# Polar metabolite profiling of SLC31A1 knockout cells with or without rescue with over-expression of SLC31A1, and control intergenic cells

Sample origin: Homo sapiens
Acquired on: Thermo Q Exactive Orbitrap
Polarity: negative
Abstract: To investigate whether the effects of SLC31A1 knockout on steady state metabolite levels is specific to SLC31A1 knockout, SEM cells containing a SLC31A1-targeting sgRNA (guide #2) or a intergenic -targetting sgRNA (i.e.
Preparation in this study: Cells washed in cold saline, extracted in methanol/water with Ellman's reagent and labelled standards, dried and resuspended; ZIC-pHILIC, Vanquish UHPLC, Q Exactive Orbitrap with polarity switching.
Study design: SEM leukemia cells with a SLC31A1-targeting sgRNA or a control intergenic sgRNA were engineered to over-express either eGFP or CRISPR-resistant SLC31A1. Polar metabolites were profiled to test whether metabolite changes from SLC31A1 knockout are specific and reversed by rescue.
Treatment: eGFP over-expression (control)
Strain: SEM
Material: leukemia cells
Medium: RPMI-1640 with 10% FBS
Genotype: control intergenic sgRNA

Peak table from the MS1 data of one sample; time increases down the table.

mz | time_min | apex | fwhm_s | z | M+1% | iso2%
179.992 | 2.62 | 9.6e5 | 40 | - | - | -
120.009 | 2.62 | 7.3e5 | 35 | - | - | -
95.980 | 2.62 | 6.6e5 | 55 | - | - | -
224.986 | 2.62 | 6.2e5 | 6 | - | - | -
221.003 | 2.62 | 5.9e5 | 6 | - | - | -
133.995 | 2.64 | 6.2e5 | 35 | - | - | -
821.576 | 2.70 | 7.1e5 | 27 | - | - | -
429.063 | 2.70 | 6.2e5 | 5 | - | - | -
178.986 | 2.80 | 8.8e5 | 8 | - | - | -
179.001 | 2.80 | 8.8e5 | 6 | - | - | -
116.929 | 2.80 | 8.7e5 | 55 | - | - | -
549.952 | 2.80 | 6.5e5 | 17 | 1 | 25 | 17
149.994 | 2.80 | 6.4e5 | 24 | - | - | -
261.937 | 2.83 | 2.7e6 | 14 | 1 | 9 | -
200.998 | 2.83 | 6.3e5 | 55 | - | - | -
192.067 | 2.83 | 6.1e5 | 39 | - | - | -
126.012 | 2.86 | 2.7e6 | 14 | - | - | -
128.009 | 2.86 | 8.7e5 | 14 | - | - | -
148.988 | 2.86 | 6.3e5 | 14 | - | - | -
107.036 | 2.91 | 4.6e6 | 6 | - | - | -
145.052 | 2.91 | 3.6e6 | 6 | - | - | -
202.073 | 2.91 | 1.6e6 | 6 | - | - | -
214.074 | 2.91 | 1.4e6 | 6 | - | - | -
186.079 | 2.91 | 1.3e6 | 6 | - | - | -
275.014 | 2.91 | 1.2e6 | 6 | - | - | -
216.089 | 2.91 | 1.2e6 | 6 | - | - | -
200.094 | 2.91 | 1.1e6 | 6 | - | - | -
228.089 | 2.91 | 1.0e6 | 3 | - | - | -
201.078 | 2.91 | 9.5e5 | 6 | - | - | -
225.090 | 2.91 | 8.6e5 | 3 | - | - | -
185.083 | 2.91 | 7.8e5 | 6 | - | - | -
158.047 | 2.91 | 7.6e5 | 6 | - | - | -
174.067 | 2.91 | 7.5e5 | 6 | - | - | -
108.020 | 2.91 | 7.4e5 | 8 | - | - | -
172.052 | 2.91 | 7.1e5 | 6 | - | - | -
217.073 | 2.91 | 6.9e5 | 6 | - | - | -
176.083 | 2.91 | 6.9e5 | 6 | - | - | -
241.085 | 2.91 | 6.8e5 | 3 | - | - | -
422.068 | 2.91 | 6.7e5 | 4 | - | - | -
255.100 | 2.91 | 6.6e5 | 4 | - | - | -
237.090 | 2.91 | 6.6e5 | 4 | - | - | -
223.074 | 2.91 | 6.4e5 | 3 | - | - | -
211.074 | 2.91 | 6.4e5 | 5 | - | - | -
205.073 | 2.91 | 6.3e5 | 6 | - | - | -
204.089 | 2.91 | 6.0e5 | 6 | - | - | -
232.084 | 2.91 | 5.8e5 | 3 | - | - | -
226.074 | 2.91 | 5.7e5 | 3 | - | - | -
230.105 | 2.91 | 5.7e5 | 3 | - | - | -
166.015 | 2.94 | 7.5e5 | 55 | - | - | -
322.908 | 2.96 | 3.6e6 | 30 | - | - | -
468.954 | 2.96 | 2.8e6 | 34 | 1 | 23 | 11
139.007 | 2.96 | 1.1e6 | 18 | - | - | -
178.984 | 2.96 | 1.1e6 | 11 | - | - | -
101.061 | 2.96 | 8.4e5 | 22 | - | - | -
362.994 | 2.96 | 7.4e5 | 6 | - | - | -
179.001 | 2.99 | 1.2e6 | 8 | - | - | -
90.010 | 3.07 | 8.6e5 | 11 | - | - | -
407.002 | 3.10 | 8.0e5 | 27 | - | - | -
161.047 | 3.15 | 4.9e6 | 6 | - | - | -
255.100 | 3.15 | 4.8e6 | 3 | - | - | -
105.046 | 3.15 | 4.8e6 | 6 | - | - | -
237.090 | 3.15 | 4.8e6 | 3 | - | - | -
173.047 | 3.15 | 4.4e6 | 6 | - | - | -
123.056 | 3.15 | 4.4e6 | 11 | - | - | -
150.990 | 3.15 | 4.3e6 | 83 | - | - | -
226.018 | 3.15 | 4.3e6 | 3 | 1 | 4 | -
177.078 | 3.15 | 4.2e6 | 6 | - | - | -
133.041 | 3.15 | 4.2e6 | 6 | - | - | -
239.105 | 3.15 | 4.2e6 | 3 | - | - | -
174.067 | 3.15 | 4.2e6 | 6 | - | - | -
224.094 | 3.15 | 4.2e6 | 3 | - | - | -
83.025 | 3.15 | 4.2e6 | 34 | - | - | -
156.057 | 3.15 | 4.1e6 | 6 | - | - | -
169.052 | 3.15 | 4.0e6 | 6 | - | - | -
230.105 | 3.15 | 3.9e6 | 3 | - | - | -
146.036 | 3.15 | 3.9e6 | 6 | - | - | -
182.047 | 3.15 | 3.9e6 | 6 | - | - | -
243.100 | 3.15 | 3.9e6 | 3 | - | - | -
242.105 | 3.15 | 3.9e6 | 3 | - | - | -
241.085 | 3.15 | 3.8e6 | 3 | - | - | -
220.019 | 3.15 | 3.8e6 | 6 | - | - | -
160.063 | 3.15 | 3.8e6 | 6 | - | - | -
116.026 | 3.15 | 3.7e6 | 6 | - | - | -
211.074 | 3.15 | 3.7e6 | 6 | - | - | -
155.036 | 3.15 | 3.7e6 | 6 | - | - | -
226.074 | 3.15 | 3.7e6 | 3 | - | - | -
213.090 | 3.15 | 3.7e6 | 6 | - | - | -
199.063 | 3.15 | 3.6e6 | 6 | - | - | -
240.089 | 3.15 | 3.6e6 | 4 | - | - | -
422.069 | 3.15 | 3.5e6 | 3 | - | - | -
269.116 | 3.15 | 3.5e6 | 3 | - | - | -
158.072 | 3.15 | 3.3e6 | 6 | - | - | -
203.094 | 3.15 | 3.3e6 | 6 | - | - | -
141.021 | 3.15 | 3.3e6 | 6 | - | - | -
158.047 | 3.15 | 3.3e6 | 6 | - | - | -
267.100 | 3.15 | 3.3e6 | 3 | - | - | -
135.068 | 3.15 | 3.3e6 | 6 | - | - | -
205.073 | 3.15 | 3.3e6 | 6 | - | - | -
257.116 | 3.15 | 3.2e6 | 4 | - | - | -
204.089 | 3.15 | 3.1e6 | 6 | - | - | -
251.105 | 3.15 | 3.1e6 | 4 | - | - | -
264.101 | 3.15 | 3.1e6 | 3 | - | - | -
190.074 | 3.15 | 3.0e6 | 6 | - | - | -
215.094 | 3.15 | 3.0e6 | 6 | - | - | -
399.053 | 3.15 | 3.0e6 | 3 | - | - | -
161.083 | 3.15 | 2.9e6 | 6 | - | - | -
191.094 | 3.15 | 2.9e6 | 6 | - | - | -
200.058 | 3.15 | 2.9e6 | 6 | - | - | -
158.036 | 3.15 | 2.9e6 | 6 | - | - | -
197.083 | 3.15 | 2.9e6 | 6 | - | - | -
254.116 | 3.15 | 2.9e6 | 4 | - | - | -
135.057 | 3.15 | 2.8e6 | 6 | - | - | -
278.116 | 3.15 | 2.8e6 | 3 | - | - | -
253.085 | 3.15 | 2.8e6 | 3 | - | - | -
249.090 | 3.15 | 2.7e6 | 3 | - | - | -
178.062 | 3.15 | 2.7e6 | 6 | - | - | -
213.078 | 3.15 | 2.7e6 | 6 | - | - | -
222.079 | 3.15 | 2.7e6 | 3 | - | - | -
282.111 | 3.15 | 2.7e6 | 4 | - | - | -
258.100 | 3.15 | 2.7e6 | 4 | - | - | -
281.116 | 3.15 | 2.7e6 | 3 | - | - | -
176.083 | 3.15 | 2.7e6 | 6 | - | - | -
149.047 | 3.15 | 2.6e6 | 6 | - | - | -
244.084 | 3.15 | 2.6e6 | 3 | - | - | -
252.101 | 3.15 | 2.6e6 | 5 | - | - | -
164.047 | 3.15 | 2.6e6 | 6 | - | - | -
142.041 | 3.15 | 2.6e6 | 6 | - | - | -
172.958 | 3.15 | 2.6e6 | 6 | - | - | -
294.112 | 3.15 | 2.6e6 | 4 | - | - | -
172.052 | 3.15 | 2.5e6 | 6 | - | - | -
296.127 | 3.15 | 2.5e6 | 3 | - | - | -
227.105 | 3.15 | 2.5e6 | 3 | - | - | -
199.074 | 3.15 | 2.5e6 | 6 | - | - | -
166.062 | 3.15 | 2.5e6 | 6 | - | - | -
218.105 | 3.15 | 2.5e6 | 6 | - | - | -
217.073 | 3.15 | 2.5e6 | 6 | - | - | -
253.121 | 3.15 | 2.4e6 | 5 | - | - | -
185.047 | 3.15 | 2.4e6 | 6 | - | - | -
174.079 | 3.15 | 2.4e6 | 6 | - | - | -
193.073 | 3.15 | 2.4e6 | 6 | - | - | -
246.100 | 3.15 | 2.4e6 | 4 | - | - | -
229.085 | 3.15 | 2.4e6 | 3 | - | - | -
232.084 | 3.15 | 2.3e6 | 3 | - | - | -
219.089 | 3.15 | 2.3e6 | 6 | - | - | -
285.111 | 3.15 | 2.3e6 | 5 | - | - | -
191.058 | 3.15 | 2.2e6 | 6 | - | - | -
308.127 | 3.15 | 2.2e6 | 5 | - | - | -
263.105 | 3.15 | 2.2e6 | 3 | - | - | -
276.101 | 3.15 | 2.2e6 | 4 | - | - | -
179.057 | 3.15 | 2.2e6 | 6 | - | - | -
279.100 | 3.15 | 2.2e6 | 3 | - | - | -
108.057 | 3.15 | 2.2e6 | 6 | - | - | -
143.036 | 3.15 | 2.2e6 | 6 | - | - | -
226.110 | 3.15 | 2.2e6 | 5 | - | - | -
190.062 | 3.15 | 2.2e6 | 6 | - | - | -
440.079 | 3.15 | 2.2e6 | 3 | - | - | -
280.096 | 3.15 | 2.1e6 | 4 | - | - | -
254.105 | 3.15 | 2.1e6 | 4 | - | - | -
335.138 | 3.15 | 2.1e6 | 5 | - | - | -
306.111 | 3.15 | 2.1e6 | 5 | - | - | -
209.003 | 3.15 | 2.1e6 | 61 | - | - | -
320.127 | 3.15 | 2.0e6 | 5 | - | - | -
292.132 | 3.15 | 2.0e6 | 5 | - | - | -
170.047 | 3.15 | 2.0e6 | 6 | - | - | -
283.132 | 3.15 | 2.0e6 | 5 | - | - | -
176.047 | 3.15 | 2.0e6 | 6 | - | - | -
195.068 | 3.15 | 2.0e6 | 6 | - | - | -
164.083 | 3.15 | 2.0e6 | 6 | - | - | -
188.058 | 3.15 | 2.0e6 | 6 | - | - | -
266.117 | 3.15 | 2.0e6 | 4 | - | - | -
203.058 | 3.15 | 2.0e6 | 6 | - | - | -
235.074 | 3.15 | 1.9e6 | 3 | - | - | -
252.090 | 3.15 | 1.9e6 | 4 | - | - | -
397.073 | 3.15 | 1.9e6 | 3 | - | - | -
256.084 | 3.15 | 1.9e6 | 3 | - | - | -
138.067 | 3.15 | 1.9e6 | 6 | - | - | -
212.058 | 3.15 | 1.9e6 | 6 | - | - | -
265.121 | 3.15 | 1.9e6 | 4 | - | - | -
426.063 | 3.15 | 1.9e6 | 3 | - | - | -
268.096 | 3.15 | 1.9e6 | 5 | - | - | -
297.111 | 3.15 | 1.9e6 | 4 | - | - | -
305.127 | 3.15 | 1.9e6 | 5 | - | - | -
231.089 | 3.15 | 1.8e6 | 3 | - | - | -
271.095 | 3.15 | 1.8e6 | 3 | - | - | -
293.116 | 3.15 | 1.8e6 | 4 | - | - | -
265.085 | 3.15 | 1.8e6 | 4 | - | - | -
321.122 | 3.15 | 1.8e6 | 4 | - | - | -
134.073 | 3.15 | 1.8e6 | 6 | - | - | -
326.138 | 3.15 | 1.8e6 | 4 | - | - | -
238.074 | 3.15 | 1.8e6 | 4 | - | - | -
227.069 | 3.15 | 1.8e6 | 3 | - | - | -
283.095 | 3.15 | 1.7e6 | 5 | - | - | -
270.100 | 3.15 | 1.7e6 | 4 | - | - | -
259.095 | 3.15 | 1.7e6 | 4 | - | - | -
165.078 | 3.15 | 1.7e6 | 6 | - | - | -
108.020 | 3.15 | 1.7e6 | 11 | - | - | -
379.007 | 3.15 | 1.7e6 | 3 | - | - | -
147.057 | 3.15 | 1.7e6 | 6 | - | - | -
241.121 | 3.15 | 1.7e6 | 4 | - | - | -
207.089 | 3.15 | 1.7e6 | 5 | - | - | -
